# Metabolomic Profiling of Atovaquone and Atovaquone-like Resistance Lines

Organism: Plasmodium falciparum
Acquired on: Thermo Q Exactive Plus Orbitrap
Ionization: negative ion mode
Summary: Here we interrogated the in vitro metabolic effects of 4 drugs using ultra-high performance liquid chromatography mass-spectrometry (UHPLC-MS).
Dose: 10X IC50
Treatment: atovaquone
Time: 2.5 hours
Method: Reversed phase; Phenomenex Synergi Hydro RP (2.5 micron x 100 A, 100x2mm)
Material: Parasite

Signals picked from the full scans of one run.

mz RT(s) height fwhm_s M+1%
130.944 657 8.3e5 31 -
317.058 657 1.4e7 5 8
158.025 657 2.5e6 2 2
261.038 658 5.8e6 5 7
259.022 658 2.0e6 6 7
483.185 659 4.8e6 6 21
248.033 659 1.3e6 5 8
540.206 659 7.1e5 5 20
117.019 661 2.1e7 7 5
217.003 662 1.2e7 19 7
214.988 662 7.6e5 6 7
199.023 662 7.3e5 7 7
202.988 663 1.0e6 23 6
234.976 663 1.0e6 19 -
299.006 665 1.3e6 25 -
346.056 666 9.6e6 7 11
372.171 666 7.6e5 16 18
372.142 677 1.3e6 7 17
245.034 685 1.7e6 51 9
233.103 685 9.4e5 38 11
488.237 696 1.6e6 7 20
121.030 697 2.0e6 10 7
169.048 707 4.6e6 42 7
197.080 707 9.3e5 38 -
158.119 713 9.2e5 44 9
218.140 713 5.0e6 52 -
172.098 713 9.8e5 49 10
332.147 715 1.4e6 7 14
474.236 716 1.0e6 7 23
261.073 717 8.3e5 9 10
246.171 718 1.2e6 33 -
247.057 719 7.4e5 7 9
346.126 721 7.7e5 6 14
275.089 721 1.4e6 6 13
177.040 723 2.8e6 11 5
274.961 724 1.6e6 13 5
175.012 724 8.2e5 3 -
353.084 725 9.5e5 9 11
176.033 725 1.2e6 12 5
157.025 725 8.8e5 5 -
175.036 726 2.6e8 12 6
132.030 726 5.6e7 13 0
351.079 726 4.8e7 9 12
158.009 726 2.7e6 13 -
133.033 726 2.3e6 12 -
352.077 726 7.3e5 9 -
114.020 728 1.2e6 13 -
549.105 728 7.2e5 13 17
157.025 729 9.0e5 7 -
373.061 730 3.8e6 15 11
257.039 733 2.3e6 11 7
273.004 734 7.4e5 11 -
138.056 736 4.6e6 6 9
182.046 736 9.6e5 6 9
247.057 737 3.9e6 6 9
191.092 737 7.4e5 11 9
172.098 737 1.1e6 12 8
200.166 737 1.1e6 10 12
158.119 737 7.6e5 38 -
275.022 742 8.9e5 6 9
133.014 744 8.5e7 8 4
215.017 744 1.5e6 9 -
289.018 744 9.0e5 6 9
115.004 744 1.3e7 8 5
147.030 748 1.3e6 7 5
145.051 749 1.4e6 8 7
187.061 749 8.2e5 10 8
233.103 757 1.1e6 9 11
141.017 757 9.0e6 37 5
217.003 757 3.4e6 26 7
169.048 757 2.9e6 26 6
245.034 757 8.6e5 23 10
528.268 760 3.7e6 8 26
261.073 764 1.4e7 8 10
117.056 764 9.9e5 18 5
275.089 765 2.8e6 7 11
214.181 766 8.6e6 26 13
145.087 766 4.6e6 14 8
188.056 766 2.5e6 7 8
245.078 766 2.2e6 6 10
258.207 768 1.1e6 13 17
231.062 769 2.7e6 7 9
112.986 769 1.4e6 12 2
633.127 771 1.3e6 12 21
611.145 772 3.8e7 8 26
305.069 772 7.6e6 8 23
145.014 774 1.0e7 7 6
259.130 775 3.4e6 7 12
232.046 775 1.6e6 7 9
218.067 776 1.5e6 7 10
554.123 777 1.1e6 7 20
129.019 777 1.8e6 7 5
245.078 777 1.1e6 6 11
338.067 780 2.1e6 7 10
145.051 780 1.2e6 11 7
228.197 782 2.7e6 12 14
354.062 782 1.3e6 6 10
191.093 784 3.2e6 9 9
169.048 785 2.9e6 26 7
161.082 785 1.2e6 10 8
